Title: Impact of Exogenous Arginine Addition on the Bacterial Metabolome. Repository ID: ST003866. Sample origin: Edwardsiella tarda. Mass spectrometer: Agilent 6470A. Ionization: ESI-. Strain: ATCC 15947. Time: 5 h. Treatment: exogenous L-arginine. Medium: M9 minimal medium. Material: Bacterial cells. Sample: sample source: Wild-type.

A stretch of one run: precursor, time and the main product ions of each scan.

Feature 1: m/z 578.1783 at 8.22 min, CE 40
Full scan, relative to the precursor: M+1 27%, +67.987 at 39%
tall (over 20%): 100.932, 115.919, 130.943
medium (5 to 20%): 218.748, 279.967
short (up to 5%): 78.958, 99.925, 116.919, 450.661, 466.979

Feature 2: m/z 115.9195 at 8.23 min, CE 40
tall (over 20%): 99.925, 115.920
short (up to 5%): 100.925

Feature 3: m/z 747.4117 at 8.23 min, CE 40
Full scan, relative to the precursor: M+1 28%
tall (over 20%): 59.013, 219.126, 221.117, 747.412
medium (5 to 20%): 142.127, 177.128, 219.152, 634.245

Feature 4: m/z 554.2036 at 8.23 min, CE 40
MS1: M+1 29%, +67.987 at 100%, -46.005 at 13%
tall (over 20%): 78.958, 164.926, 196.037, 298.001, 347.130, 508.199
medium (5 to 20%): 136.931, 223.963, 227.202, 279.992

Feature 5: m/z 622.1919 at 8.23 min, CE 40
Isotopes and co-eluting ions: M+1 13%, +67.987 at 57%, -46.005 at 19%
tall (over 20%): 78.958, 146.960, 152.995, 164.926, 174.955, 196.038, 298.000, 347.131, 508.198, 576.189

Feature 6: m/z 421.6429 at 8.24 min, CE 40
tall (over 20%): 78.958, 152.995, 218.865, 225.186, 253.216
medium (5 to 20%): 218.781, 218.819, 218.853, 227.201, 316.982

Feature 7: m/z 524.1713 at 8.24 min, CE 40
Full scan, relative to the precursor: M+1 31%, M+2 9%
tall (over 20%): 78.958, 152.995, 179.891, 196.894, 227.201, 524.172
medium (5 to 20%): 115.919, 141.959, 178.883, 488.150

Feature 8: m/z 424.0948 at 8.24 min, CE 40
tall (over 20%): 227.202
short (up to 5%): 78.958, 140.011, 214.048, 228.205

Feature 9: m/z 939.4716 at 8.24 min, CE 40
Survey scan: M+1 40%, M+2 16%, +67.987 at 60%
tall (over 20%): 227.201, 424.247
medium (5 to 20%): 492.233, 871.481
short (up to 5%): 78.958, 140.010, 196.037, 214.048, 228.205, 425.251

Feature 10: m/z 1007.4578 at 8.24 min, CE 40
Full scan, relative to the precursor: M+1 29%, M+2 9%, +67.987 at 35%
tall (over 20%): 227.201, 424.247
medium (5 to 20%): 78.958, 218.859, 492.234, 871.481
short (up to 5%): 152.995, 214.048, 228.204, 425.251

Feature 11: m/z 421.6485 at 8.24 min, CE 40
tall (over 20%): 78.958, 152.994, 218.853, 225.185, 253.217
medium (5 to 20%): 57.926, 218.813, 224.857, 227.201, 254.220

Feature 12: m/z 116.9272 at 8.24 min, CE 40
tall (over 20%): 116.928
medium (5 to 20%): 99.925
short (up to 5%): 100.925

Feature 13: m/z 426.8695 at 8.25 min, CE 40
tall (over 20%): 227.201, 228.205, 229.207
medium (5 to 20%): 78.958, 230.210
short (up to 5%): 140.011, 214.049, 216.052, 218.806, 218.832

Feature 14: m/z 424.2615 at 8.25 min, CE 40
tall (over 20%): 227.201
short (up to 5%): 78.958, 140.011, 196.038, 214.048, 227.257, 228.205

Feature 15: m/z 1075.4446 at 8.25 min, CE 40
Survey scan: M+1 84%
tall (over 20%): 227.201, 424.246, 492.234
medium (5 to 20%): 871.488
short (up to 5%): 78.958, 112.985, 152.995, 196.037, 224.856, 228.205

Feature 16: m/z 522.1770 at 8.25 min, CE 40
tall (over 20%): 78.958, 152.995, 194.900, 218.852, 227.201, 522.178
medium (5 to 20%): 139.964, 176.889, 177.897, 263.995

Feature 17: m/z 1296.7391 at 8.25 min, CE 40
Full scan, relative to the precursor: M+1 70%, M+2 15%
tall (over 20%): 227.201, 424.247, 871.484
short (up to 5%): 140.010, 196.037, 214.048, 228.205, 424.180, 871.680, 872.486

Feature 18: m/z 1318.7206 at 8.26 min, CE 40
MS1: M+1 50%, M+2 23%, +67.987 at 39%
tall (over 20%): 227.201, 424.247
medium (5 to 20%): 871.484
short (up to 5%): 140.011, 214.048, 227.255, 228.204, 425.251, 872.486

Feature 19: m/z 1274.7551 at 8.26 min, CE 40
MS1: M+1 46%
tall (over 20%): 227.201, 424.246
short (up to 5%): 214.048, 218.803, 218.823, 218.843, 228.204, 361.329, 425.252

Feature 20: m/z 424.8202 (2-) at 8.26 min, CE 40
tall (over 20%): 227.201
medium (5 to 20%): 228.204
short (up to 5%): 78.958, 140.011, 214.048, 227.133, 227.255

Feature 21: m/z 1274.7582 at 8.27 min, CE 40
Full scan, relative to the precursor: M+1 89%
tall (over 20%): 227.201, 424.247
short (up to 5%): 140.011, 196.036, 214.049, 218.827, 218.848, 227.228, 228.204, 425.251

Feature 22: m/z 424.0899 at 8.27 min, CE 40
tall (over 20%): 227.201
short (up to 5%): 78.958, 140.011, 214.048, 218.865, 227.255, 228.205

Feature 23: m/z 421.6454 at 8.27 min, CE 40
tall (over 20%): 78.958, 152.995, 218.827, 218.863, 225.186, 253.217
medium (5 to 20%): 224.849, 254.221

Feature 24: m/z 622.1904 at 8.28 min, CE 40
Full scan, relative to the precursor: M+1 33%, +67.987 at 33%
tall (over 20%): 78.958, 152.995, 164.926, 196.037, 218.252, 298.001, 347.131, 508.199
medium (5 to 20%): 357.161, 576.188

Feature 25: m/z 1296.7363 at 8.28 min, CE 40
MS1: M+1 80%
tall (over 20%): 227.201, 424.246, 871.483
short (up to 5%): 140.011, 196.039, 214.048, 227.147, 228.204, 424.181, 872.477

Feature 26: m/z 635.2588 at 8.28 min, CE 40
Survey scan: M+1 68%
tall (over 20%): 78.958, 152.995, 171.005, 218.186, 635.259
medium (5 to 20%): 96.968, 218.213, 407.220
short (up to 5%): 75.110, 400.426

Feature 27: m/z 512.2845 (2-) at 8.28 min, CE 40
tall (over 20%): 152.995, 218.635, 267.233, 512.289
medium (5 to 20%): 78.958, 227.201, 268.237, 716.211, 757.343
short (up to 5%): 86.926

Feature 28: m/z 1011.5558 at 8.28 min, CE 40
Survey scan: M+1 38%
tall (over 20%): 78.958, 116.927, 152.995, 227.201, 424.247, 586.301
medium (5 to 20%): 196.037, 218.805, 218.826, 218.847

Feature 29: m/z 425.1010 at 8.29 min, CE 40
tall (over 20%): 227.202, 228.205
short (up to 5%): 78.958, 140.011, 196.037, 214.048, 227.147

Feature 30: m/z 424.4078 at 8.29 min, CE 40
tall (over 20%): 227.201
short (up to 5%): 78.958, 140.011, 214.048, 218.819, 227.147, 228.205
